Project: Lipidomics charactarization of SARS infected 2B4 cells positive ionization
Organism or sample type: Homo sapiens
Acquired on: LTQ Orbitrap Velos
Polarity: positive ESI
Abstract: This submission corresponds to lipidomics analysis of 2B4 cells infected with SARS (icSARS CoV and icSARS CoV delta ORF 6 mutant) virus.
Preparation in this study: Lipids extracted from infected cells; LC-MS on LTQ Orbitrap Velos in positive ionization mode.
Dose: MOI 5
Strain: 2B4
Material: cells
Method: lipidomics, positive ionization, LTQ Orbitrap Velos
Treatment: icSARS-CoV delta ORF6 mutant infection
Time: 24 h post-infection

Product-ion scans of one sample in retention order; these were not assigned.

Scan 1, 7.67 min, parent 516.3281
456.1026  147, 460.3167  82, 463.0466  88, 472.2292  126, 473.2176  85, 474.8493  462, 475.8254  179, 481.1866  214, 486.2242  197, 493.8822  105, 498.3069  787, 499.2220  1000, 506.9296  158, 508.0092  264

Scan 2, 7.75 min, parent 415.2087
91.0358  28, 119.0352  1000, 127.0028  66, 133.0062  43, 151.0120  20, 227.1433  43, 247.0877  29, 277.0633  72, 279.0980  41, 295.0742  256, 397.2156  198, 398.1507  38, 406.2358  26

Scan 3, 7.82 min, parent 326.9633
133.0604  49, 233.1443  163, 251.0285  548, 253.1585  62, 256.2014  65, 257.1351  124, 271.1690  74, 281.1565  204, 291.2086  74, 297.0317  89, 299.1631  64, 308.2388  77, 309.1499  1000, 310.1483  61

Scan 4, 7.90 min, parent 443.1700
119.0461  469, 133.0625  188, 158.9920  115, 279.1582  196, 291.0971  73, 293.0121  188, 309.0616  429, 383.1750  128, 401.9347  56, 407.2905  51, 413.2179  445, 424.2531  69, 425.1671  1000, 426.2362  121

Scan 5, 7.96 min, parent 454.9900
121.0275  33, 133.0639  27, 223.0738  32, 245.1483  29, 317.1174  35, 318.1183  22, 341.1045  27, 395.2128  1000, 397.2247  31, 425.2223  159

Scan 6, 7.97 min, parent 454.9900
341.2307  149, 360.1491  95, 361.1792  131, 375.0050  364, 395.1993  841, 409.2302  131, 411.1487  124, 412.2526  79, 425.2295  1000, 427.2676  91, 436.2328  221, 437.2117  700, 438.1502  198, 446.0353  121

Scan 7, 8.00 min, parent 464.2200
208.1039  45, 321.3312  62, 339.2477  265, 382.0367  144, 404.1406  96, 408.1455  62, 420.3401  71, 422.7690  76, 429.2318  158, 436.1986  44, 446.1037  967, 447.1339  1000, 454.7419  72, 455.6702  98

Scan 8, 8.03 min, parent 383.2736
165.0673  281, 209.0577  239, 247.1424  110, 269.1577  1000, 291.2386  22, 313.1747  454, 337.2158  50, 365.1396  42

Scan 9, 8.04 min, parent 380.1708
107.9661  67, 167.0672  68, 180.9793  178, 189.9816  52, 191.0599  45, 198.9890  143, 230.9274  54, 255.0234  68, 265.1750  238, 266.1762  75, 286.0667  65, 299.0149  1000, 309.2012  344, 310.2024  82

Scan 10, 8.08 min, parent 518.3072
416.1637  114, 431.2111  207, 442.1871  1000, 443.2459  90, 455.2022  239, 472.3098  99, 477.8769  122, 482.2584  105, 483.2498  326, 488.3479  145, 500.2419  632, 501.2106  755, 502.1225  110, 509.5590  210

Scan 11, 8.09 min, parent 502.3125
119.0844  664, 121.0273  600, 133.0639  728, 208.8427  198, 245.1489  192, 295.9740  179, 309.9156  175, 361.2710  312, 395.0636  466, 409.1028  238, 420.1877  213, 438.1916  1000, 484.1019  164, 485.1225  971

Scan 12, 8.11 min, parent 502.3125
361.3320  570, 415.0108  130, 429.2121  110, 443.2979  118, 456.2540  151, 459.2335  126, 461.0151  120, 466.1111  118, 467.3093  106, 472.3094  237, 484.2606  986, 485.2091  1000, 486.0642  106, 493.5118  392

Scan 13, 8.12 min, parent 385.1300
165.0872  1000, 166.0800  82, 166.0914  450, 202.9608  50, 209.1130  123, 210.1171  88, 220.9712  111, 247.1648  47, 248.1686  92, 269.1703  222, 270.1736  375, 271.1758  43, 314.1991  48, 338.2356  46

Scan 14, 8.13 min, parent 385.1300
165.0367  32, 166.0419  24, 209.0340  24, 210.0580  24, 220.9136  107, 269.1201  69, 270.1160  124, 303.0005  1000, 313.1604  27, 314.1398  66, 367.1514  55

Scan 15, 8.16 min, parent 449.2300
315.0862  171, 335.0770  67, 389.1716  159, 393.0638  667, 403.1306  119, 405.2431  89, 413.2525  88, 414.1907  113, 419.2347  104, 431.1432  907, 432.1599  1000, 433.0797  175, 439.8724  90, 440.7973  92

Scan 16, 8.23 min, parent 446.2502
106.0823  49, 119.0366  1000, 133.0551  76, 151.0201  274, 251.1130  77, 279.0734  226, 295.0901  108, 309.1078  71, 327.0687  165, 413.2727  141, 429.1960  336, 430.1736  114, 431.0781  344, 437.9935  46

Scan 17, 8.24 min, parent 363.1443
151.0720  142, 225.0894  90, 233.1490  163, 249.1439  78, 251.0448  1000, 269.0789  191, 281.1693  86, 293.1696  124, 307.1070  784, 317.2083  98, 326.9625  75, 344.9739  738, 345.1086  78, 345.1414  75

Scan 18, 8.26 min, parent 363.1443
149.0165  54, 247.0559  244, 281.0455  57, 293.1541  139, 307.0884  642, 317.2097  184, 319.0732  101, 321.1855  58, 327.0931  247, 328.7932  63, 335.1093  70, 345.1205  1000, 346.1235  96, 363.1428  133

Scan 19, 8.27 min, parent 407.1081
198.9633  250, 242.9529  583, 281.0410  69, 325.0305  1000, 407.1082  614

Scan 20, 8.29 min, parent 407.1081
242.9559  45, 324.9937  1000, 337.1533  37, 347.0811  39, 351.1718  30, 361.1926  25, 363.2207  40, 365.1706  36, 371.2938  55, 375.1161  26, 379.2178  56, 389.1040  378, 390.1857  80, 397.9861  46

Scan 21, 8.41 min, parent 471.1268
119.1097  96, 333.2433  67, 371.2309  219, 401.2155  279, 411.2461  148, 415.1935  88, 425.3169  121, 427.2167  70, 435.2471  74, 441.2048  556, 452.4164  73, 453.1938  1000, 454.1191  397, 462.2252  69

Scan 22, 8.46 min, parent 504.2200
385.1319  83, 411.0004  40, 413.1613  76, 421.9449  49, 431.1860  281, 444.2480  42, 460.1684  49, 469.1787  209, 485.3942  43, 486.1915  219, 487.1661  1000, 488.0984  49, 495.0306  81, 495.8753  99

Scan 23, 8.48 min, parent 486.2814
119.0844  1000, 133.0640  628, 141.0830  313, 185.1598  364, 237.0142  351, 263.0426  957, 291.2076  403, 304.7757  391, 334.2007  320, 349.2052  351, 390.2363  406, 429.3194  392, 462.9238  708, 468.2339  799

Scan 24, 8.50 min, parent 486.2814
386.2377  81, 397.1670  98, 399.1649  190, 413.2713  181, 440.2042  105, 442.2877  93, 451.1853  85, 456.2216  100, 458.2323  87, 468.2194  1000, 469.1744  946, 469.9254  81, 477.1076  166, 477.8575  197

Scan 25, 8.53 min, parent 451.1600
331.1724  38, 387.1719  520, 394.0934  54, 395.0652  1000, 433.1472  517, 434.1383  48, 442.2940  20

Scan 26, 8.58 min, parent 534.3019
393.2874  91, 447.2766  148, 474.3636  71, 488.0045  64, 490.3456  103, 491.3002  63, 492.8252  83, 499.2306  222, 504.3513  61, 506.3127  59, 516.1934  656, 517.2277  1000, 525.1035  168, 525.8748  156

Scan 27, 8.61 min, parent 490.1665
119.0424  286, 220.0549  87, 297.1030  82, 340.1110  94, 413.1404  497, 414.1472  112, 431.1953  1000, 434.2276  91, 444.1769  229, 455.2162  114, 472.1883  882, 473.1921  661, 481.0394  90, 481.8198  136

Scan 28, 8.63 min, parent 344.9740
241.0442  53, 285.1502  202, 287.1674  46, 289.1132  99, 299.1936  92, 301.1683  80, 309.2685  101, 313.1921  50, 315.0540  47, 317.1727  103, 326.1182  190, 327.1559  1000, 328.1255  153, 329.0166  139

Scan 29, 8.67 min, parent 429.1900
119.0486  1000, 132.9953  25, 265.0989  21, 279.0783  41, 309.1287  29, 318.9795  39, 340.9934  100, 411.1895  147

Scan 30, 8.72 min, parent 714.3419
545.3244  22, 563.2213  142, 577.0378  21, 679.3101  48, 696.5364  110, 697.3207  1000, 698.0176  37

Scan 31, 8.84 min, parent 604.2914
265.2307  35, 273.2028  26, 467.1453  42, 469.2651  65, 485.1964  124, 487.2700  45, 513.1833  633, 525.3174  43, 531.2076  178, 543.3185  76, 561.3314  22, 569.2432  1000, 586.4033  111, 587.2897  498

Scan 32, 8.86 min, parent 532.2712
397.1549  49, 411.1570  56, 441.1565  200, 459.1709  103, 472.3753  47, 488.2940  51, 496.3625  43, 497.2361  668, 502.3072  74, 504.3836  67, 514.2180  509, 515.2478  1000, 516.3566  45, 522.9879  54

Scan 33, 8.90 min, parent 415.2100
91.0995  27, 119.0304  1000, 126.9742  72, 133.0010  65, 229.1082  30, 247.0349  28, 277.0525  68, 279.0840  38, 295.0715  296, 397.1799  178, 398.1363  111

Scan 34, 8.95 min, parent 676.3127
477.3213  105, 491.3720  120, 541.3602  124, 557.4031  112, 585.2484  115, 595.2490  85, 600.3173  120, 603.2647  405, 632.3516  186, 641.2832  763, 648.2979  106, 657.5649  142, 658.2343  1000, 659.2702  946

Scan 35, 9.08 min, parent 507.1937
293.0459  26, 427.1484  482, 445.1706  21, 447.2182  62, 451.1352  40, 461.2142  33, 463.1882  27, 471.2564  46, 472.1659  108, 477.2476  53, 488.4851  51, 489.2523  253, 490.1772  1000, 498.0876  26

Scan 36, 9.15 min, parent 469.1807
267.1131  20, 319.0853  387, 347.0574  23, 363.1761  20, 369.1917  20, 375.0957  99, 413.1625  32, 423.2011  25, 433.3253  27, 441.3170  20, 450.3818  24, 451.2750  451, 452.2748  120, 469.1853  1000

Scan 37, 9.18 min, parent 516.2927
375.2616  113, 429.2022  287, 456.1058  152, 459.2389  145, 460.2434  258, 470.3452  119, 472.2809  119, 473.2274  166, 480.3674  109, 481.2106  385, 498.2514  1000, 499.2361  827, 506.7536  116, 507.5335  240

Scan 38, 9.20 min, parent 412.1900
132.9967  101, 134.0096  74, 209.1081  169, 227.0474  656, 243.0398  37, 244.0648  66, 262.0511  30, 318.0830  25, 355.2328  25, 356.1103  45, 377.1918  39, 393.2889  23, 394.2137  211, 395.1364  1000

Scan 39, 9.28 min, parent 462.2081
328.0703  32, 368.1357  41, 380.0932  44, 392.2951  33, 406.2148  38, 416.2249  59, 417.3804  34, 418.1615  63, 426.1500  33, 427.2303  118, 431.3053  101, 444.1381  465, 445.1544  1000, 452.9941  61

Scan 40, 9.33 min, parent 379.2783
227.0599  26, 233.1059  49, 235.1899  24, 265.1347  1000, 303.1787  166, 309.1580  606, 323.0662  32, 333.1959  161, 343.1320  51, 347.1408  28, 349.2936  115, 351.1697  45, 361.1435  309, 362.1326  93

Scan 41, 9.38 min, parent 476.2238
119.0189  214, 134.9990  135, 249.0679  47, 265.0550  91, 281.0413  44, 324.0936  66, 339.2147  66, 382.1342  232, 399.1466  87, 420.2770  106, 430.1742  56, 441.1601  89, 458.2471  175, 459.1843  1000

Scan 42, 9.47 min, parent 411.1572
111.0108  104, 132.9803  1000, 210.1270  96, 237.0571  103, 243.0565  692, 261.0667  223, 265.0552  77, 277.1218  90, 293.1187  209, 305.0783  82, 317.0919  241, 355.1151  139, 393.2247  575, 394.2574  91

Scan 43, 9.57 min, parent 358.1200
111.0083  35, 128.9755  38, 133.0112  39, 146.9957  36, 148.9836  79, 194.0149  47, 247.0659  83, 277.0837  135, 294.0945  115, 295.0682  562, 312.0761  493, 322.1006  32, 340.0781  1000, 341.1062  125

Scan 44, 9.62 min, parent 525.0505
413.2246  92, 433.0349  419, 451.2343  61, 453.2076  97, 465.2720  68, 469.1378  99, 479.3104  85, 481.2525  109, 489.2942  96, 490.2747  86, 495.2243  85, 506.3109  451, 507.2563  1000, 508.1623  504

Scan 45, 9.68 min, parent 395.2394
83.0504  41, 85.0020  40, 101.0395  33, 175.0589  35, 201.0132  139, 203.0215  54, 221.0492  1000, 239.0620  38, 261.0737  22, 277.1209  384, 295.1160  79, 339.1273  368, 347.1797  92, 377.1710  134

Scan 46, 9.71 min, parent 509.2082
381.1736  347, 424.2505  152, 449.2544  61, 453.2486  396, 463.2021  91, 465.2013  91, 473.2583  66, 474.2149  183, 479.2049  76, 481.2522  178, 490.4113  89, 491.2488  939, 492.2036  1000, 500.2257  86

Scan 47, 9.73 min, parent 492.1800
119.0260  149, 134.9894  89, 297.1235  155, 358.0749  136, 398.1571  154, 429.1464  112, 436.1856  112, 446.2104  210, 457.2023  211, 473.3188  101, 474.2695  782, 475.2304  1000, 476.0153  130, 483.3670  723

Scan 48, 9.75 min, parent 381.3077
293.1953  34, 311.2263  86, 321.1947  31, 325.1094  41, 328.2539  166, 329.2587  97, 335.1934  92, 345.2453  66, 346.2713  679, 347.2381  97, 349.2098  26, 353.1643  51, 363.2631  995, 364.2769  1000

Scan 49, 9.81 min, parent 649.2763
420.1129  162, 512.1617  350, 514.2015  394, 530.1734  784, 532.2180  286, 558.1497  1000, 567.9536  70, 570.2753  57, 576.1364  954, 576.7828  52, 588.2498  238, 614.2379  427, 631.3244  253, 632.2681  550

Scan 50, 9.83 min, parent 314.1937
195.0531  604, 241.1329  129, 253.1722  62, 257.2327  61, 258.1659  79, 268.1309  162, 269.1633  54, 272.1614  71, 278.1518  65, 279.2218  114, 286.2178  135, 296.1755  1000, 297.1428  654, 311.1724  56

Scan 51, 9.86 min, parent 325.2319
100.1116  246, 165.0873  254, 208.1682  701, 209.1134  211, 209.1711  216, 226.1788  1000, 227.1815  286, 269.1302  148, 270.1320  263, 307.1672  177, 308.1348  145, 308.1655  132, 308.2569  234, 313.0019  130

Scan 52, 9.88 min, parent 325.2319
207.0309  83, 225.0825  147, 250.9663  26, 253.0666  148, 255.0864  21, 270.0656  37, 280.1563  112, 281.1258  636, 291.1705  37, 298.1243  24, 307.1454  20, 308.1848  261, 309.1056  1000

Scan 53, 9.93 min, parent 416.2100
91.0630  31, 119.0209  1000, 120.0289  559, 126.9606  96, 127.9434  28, 132.9874  54, 247.0176  27, 248.0381  25, 277.0298  48, 278.0475  68, 280.0746  34, 295.0487  181, 296.0746  227, 398.1639  26

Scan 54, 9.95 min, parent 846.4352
283.0307  100, 415.1553  1000, 432.1967  500, 507.3527  97, 563.8928  89, 586.5994  181, 647.5884  154, 660.7582  98, 661.6216  925, 759.5335  85, 811.4463  285, 827.6871  238, 828.4922  537, 829.4865  292

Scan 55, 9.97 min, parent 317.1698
197.1594  23, 205.0929  25, 211.0321  43, 247.0390  23, 257.1730  48, 261.0589  153, 271.1372  254, 273.1479  25, 275.0782  50, 279.1352  163, 281.1123  80, 289.1498  124, 299.1324  1000, 300.0704  33

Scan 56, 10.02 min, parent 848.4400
222.0264  196, 416.2087  271, 433.3593  210, 649.6155  464, 663.5709  539, 714.0244  167, 715.2702  325, 747.5238  279, 785.3409  345, 795.2636  227, 812.4449  168, 813.4420  383, 830.4428  831, 831.3514  1000

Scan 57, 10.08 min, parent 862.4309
602.5414  127, 651.5593  384, 677.5440  776, 695.4449  361, 757.2887  81, 799.4310  108, 806.3917  172, 816.3055  87, 818.5354  197, 826.4976  128, 827.4465  1000, 844.4322  832, 845.4549  706, 853.3722  90

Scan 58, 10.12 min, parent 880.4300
450.1956  287, 665.3318  1000, 695.6172  382, 711.4861  133, 729.6412  107, 763.2462  119, 774.1092  99, 820.4445  154, 827.5590  201, 837.6518  121, 845.3474  936, 852.6596  109, 862.2272  531, 863.4173  929

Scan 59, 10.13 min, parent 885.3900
283.0012  219, 453.1789  650, 454.1844  1000, 455.1923  740, 603.5685  86, 623.6749  24, 624.6024  48, 625.5809  453, 850.5097  51, 867.3886  123

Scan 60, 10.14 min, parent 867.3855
283.0929  86, 437.1838  1000, 453.1823  874, 585.5901  208, 607.6219  176, 682.5911  117, 785.2861  66, 805.6320  62, 821.3938  54, 831.4250  59, 832.5035  120, 835.4718  64, 849.4158  413, 850.3312  290

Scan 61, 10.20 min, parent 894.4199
611.6467  256, 612.5631  217, 633.5901  252, 709.6055  171, 759.2067  438, 760.3963  347, 794.5152  220, 834.4540  181, 841.4708  167, 850.2872  143, 851.4016  181, 859.4986  807, 876.4936  1000, 877.3891  903

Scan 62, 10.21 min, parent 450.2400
97.8937  190, 113.0589  769, 114.0627  247, 133.0637  1000, 134.0667  242, 180.2165  166, 195.1355  247, 220.2390  187, 253.0014  167, 263.1498  182, 272.2535  171, 297.2247  157, 413.0751  200

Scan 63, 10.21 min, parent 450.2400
298.1445  29, 299.1022  44, 316.2076  23, 380.2221  27, 383.2260  114, 393.0733  24, 394.1231  72, 395.2024  26, 404.2487  30, 415.2019  70, 431.3912  37, 432.3768  298, 433.2043  1000, 433.8860  39

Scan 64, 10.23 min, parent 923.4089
453.1925  40, 477.1457  49, 493.2531  57, 495.2489  65, 649.5893  50, 663.4461  272, 773.4017  223, 867.4219  39, 879.4312  43, 887.4733  64, 888.4649  62, 905.5222  495, 906.5790  89, 923.4169  1000

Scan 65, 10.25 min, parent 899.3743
283.0836  179, 453.2645  274, 469.2122  122, 601.2427  92, 617.3184  94, 619.1924  71, 623.4732  86, 639.5929  449, 714.6498  147, 749.3915  182, 855.4891  113, 864.6028  81, 881.3702  1000, 882.6534  239

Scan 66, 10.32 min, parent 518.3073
424.1463  69, 430.2237  57, 442.2250  86, 458.3216  49, 462.3085  61, 465.3175  67, 472.2350  118, 482.3514  58, 483.3145  681, 488.3420  66, 499.3568  59, 500.3273  650, 501.2761  1000, 509.8864  51

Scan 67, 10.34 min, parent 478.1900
119.0325  724, 120.0287  382, 121.0098  107, 251.0895  167, 252.0826  125, 253.0946  158, 281.1794  105, 328.1353  103, 357.0852  119, 358.0895  194, 415.1704  336, 432.2047  1000, 460.2047  497, 461.2121  473

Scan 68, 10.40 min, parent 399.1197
119.0244  438, 133.0036  87, 187.0699  139, 213.0251  122, 249.0773  263, 285.1054  107, 297.1057  294, 299.1096  246, 329.1066  134, 353.1771  101, 363.2000  144, 371.2801  75, 381.1894  1000, 382.2285  106

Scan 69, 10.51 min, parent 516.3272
137.9768  63, 293.0993  39, 375.2126  141, 415.1793  112, 416.2532  34, 423.1100  40, 456.3358  39, 460.2331  61, 470.2048  103, 480.4569  45, 481.3098  138, 486.3196  119, 498.1670  328, 499.2070  1000

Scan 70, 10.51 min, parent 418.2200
119.0847  1000, 120.0879  907, 121.0912  238, 122.0935  31, 418.2245  229

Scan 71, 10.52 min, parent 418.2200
119.0387  945, 120.0272  1000, 121.0266  287, 122.0315  50, 126.9648  55, 127.9847  57, 128.9715  48, 279.0326  66, 280.0742  79, 296.1122  76, 297.0821  274, 298.0778  260, 400.1838  77, 418.2233  62

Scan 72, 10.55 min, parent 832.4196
295.0968  124, 339.2430  167, 355.1016  164, 418.2598  190, 437.3076  358, 438.2394  364, 633.6115  149, 647.5378  881, 696.8927  132, 745.6317  327, 779.5411  165, 797.2830  1000, 814.5129  742, 815.4078  908

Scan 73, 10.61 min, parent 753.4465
233.0960  271, 279.1656  209, 293.2569  380, 339.1750  1000, 437.2604  100, 635.0536  85, 664.6866  68, 693.3871  778, 703.1240  57, 707.4393  60, 718.5071  128, 723.3673  83, 735.4465  313, 736.4680  786

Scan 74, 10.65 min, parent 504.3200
363.3203  25, 415.2464  290, 416.2252  36, 417.2298  37, 419.2547  64, 429.2914  27, 430.3327  114, 458.2981  47, 459.3433  58, 460.2932  36, 468.3151  26, 469.2656  275, 486.2989  201, 487.2816  1000

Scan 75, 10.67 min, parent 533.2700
119.0242  454, 133.0012  366, 235.0871  550, 236.1079  691, 243.0410  247, 244.0430  259, 307.0767  491, 308.0715  637, 398.1850  585, 399.1833  285, 411.1568  302, 412.1555  1000, 413.1497  533, 515.2722  353

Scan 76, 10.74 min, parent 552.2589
119.9677  118, 137.9789  424, 411.2243  55, 415.2191  102, 418.2617  22, 441.1116  31, 479.1835  26, 516.3014  114, 517.3068  56, 534.2587  1000, 535.2654  180, 543.4945  317

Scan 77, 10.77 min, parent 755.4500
233.1970  70, 339.3077  71, 341.1881  277, 621.4267  86, 657.5204  86, 662.3246  65, 695.4598  182, 699.3207  99, 709.3510  217, 711.2515  71, 719.3594  101, 720.4368  173, 737.3606  1000, 738.3546  865

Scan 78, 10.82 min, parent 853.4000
423.2271  27, 437.1813  714, 438.1849  1000, 439.1865  734, 653.6041  24, 654.6211  92, 668.5471  28, 793.6179  22, 835.4435  66, 836.4229  77

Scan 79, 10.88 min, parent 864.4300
257.2679  41, 301.2897  39, 540.6609  36, 563.5417  46, 653.5853  294, 679.6487  277, 763.6014  37, 803.8369  34, 808.2904  78, 811.6194  53, 820.4183  52, 829.3228  217, 846.3627  211, 847.5441  1000

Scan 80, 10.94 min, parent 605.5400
135.0224  108, 151.0642  78, 247.1942  208, 249.2146  77, 265.2129  1000, 266.2223  83, 267.2200  401, 321.2387  234, 491.0915  74, 494.3326  329, 531.5269  216, 570.3843  123, 587.3425  268, 588.3609  402

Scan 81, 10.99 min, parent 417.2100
91.0465  33, 119.0237  1000, 120.0147  688, 121.0059  189, 126.9690  72, 127.9684  37, 132.9888  49, 134.0124  33, 278.0541  55, 279.0589  77, 281.1005  37, 295.0737  55, 296.0562  197, 297.0733  259

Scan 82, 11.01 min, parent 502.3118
323.1468  21, 361.3134  33, 372.2598  22, 373.1362  36, 415.2091  130, 428.2227  39, 429.1806  111, 456.2142  27, 467.2598  43, 472.3626  29, 484.2938  136, 485.3134  1000

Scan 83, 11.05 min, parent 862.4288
532.5342  86, 651.6068  270, 652.5977  123, 677.5157  757, 747.8273  144, 762.2692  126, 766.5312  101, 771.5424  84, 809.2630  112, 821.3102  82, 826.0952  91, 827.3830  1000, 844.2628  276, 845.4106  302

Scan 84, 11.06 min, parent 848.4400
222.0309  209, 415.2147  325, 416.2347  500, 417.2200  140, 432.2402  141, 433.4041  283, 434.2838  109, 649.4816  306, 663.5473  105, 747.5948  1000, 813.4163  390, 829.2900  102, 830.4758  459, 831.4532  425

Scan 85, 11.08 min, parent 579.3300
209.0605  30, 393.1847  33, 394.2131  64, 543.4127  32, 544.2992  1000, 545.0173  39, 561.2957  56, 562.2762  207

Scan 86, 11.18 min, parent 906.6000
283.0933  58, 302.1548  85, 605.5942  1000, 646.5040  97, 721.8583  56, 759.4703  78, 769.5414  84, 772.4041  72, 773.3106  227, 808.7275  51, 870.9828  172, 871.6736  61, 888.4693  406, 889.5488  190

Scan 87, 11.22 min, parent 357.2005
184.0465  387, 195.0791  588, 213.0706  834, 223.0459  124, 238.0729  72, 266.0836  411, 269.0871  167, 297.1444  76, 301.1072  182, 311.1620  122, 321.1862  170, 329.1815  87, 339.1844  1000, 340.1761  83

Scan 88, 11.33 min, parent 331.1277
83.0699  79, 101.0426  29, 174.9492  555, 180.9585  54, 226.9798  71, 231.0069  364, 271.1026  29, 275.0276  1000, 285.1134  38, 295.1312  39, 301.0652  26, 303.1249  47, 312.1552  55, 313.1280  327

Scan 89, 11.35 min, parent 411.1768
111.0002  104, 119.0472  142, 133.0224  1000, 213.0430  88, 215.0677  437, 243.0468  368, 261.0802  467, 263.1085  93, 277.0849  764, 365.2165  149, 375.2856  131, 392.3354  153, 393.2279  702, 394.2461  116

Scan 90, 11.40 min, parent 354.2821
103.0638  1000, 175.0624  822, 336.0453  28, 337.1865  488

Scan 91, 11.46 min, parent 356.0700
91.0568  172, 92.0565  32, 103.0747  35, 266.9969  37, 267.9975  56, 268.9767  39, 269.9763  64, 285.0075  539, 286.0077  1000, 340.0375  38, 356.0678  924
